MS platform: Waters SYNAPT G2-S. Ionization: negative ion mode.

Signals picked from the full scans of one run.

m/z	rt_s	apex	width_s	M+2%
272.958	33	1.5e5	7	-
158.978	33	4.0e4	6	12
388.938	33	1.7e4	4	-
114.988	33	8.5e3	7	-
164.934	35	2.6e4	4	-
195.050	37	5.2e4	5	-
307.150	37	5.5e3	4	-
124.007	38	2.3e4	4	-
149.045	40	1.3e5	3	-
179.056	40	4.8e4	4	-
131.034	40	8.9e3	4	-
161.045	40	7.8e3	4	-
155.046	40	5.9e3	4	-
466.123	40	5.2e3	4	-
377.085	41	5.0e4	4	29
341.108	41	4.3e4	4	-
133.014	41	4.1e4	6	-
439.085	41	3.8e4	3	-
115.003	41	2.1e4	3	-
154.998	41	8.6e3	4	-
387.114	41	4.8e3	5	-
166.017	42	1.8e5	3	3
539.138	42	7.0e3	5	-
601.137	42	6.0e3	4	-
145.014	43	2.8e4	5	-
196.028	43	2.2e4	5	-
101.024	43	1.0e4	5	-
271.990	43	9.4e3	5	-
224.023	44	1.4e4	5	-
191.019	46	2.0e6	6	1
111.008	46	1.0e6	6	-
173.009	46	7.9e4	6	-
405.029	46	2.2e4	7	-
130.998	46	1.0e4	6	-
383.046	46	6.4e3	5	-
254.981	47	1.3e5	5	3
175.024	47	3.0e4	5	-
129.019	49	5.5e4	8	-
147.029	49	3.3e4	4	-
467.091	49	1.1e4	4	12
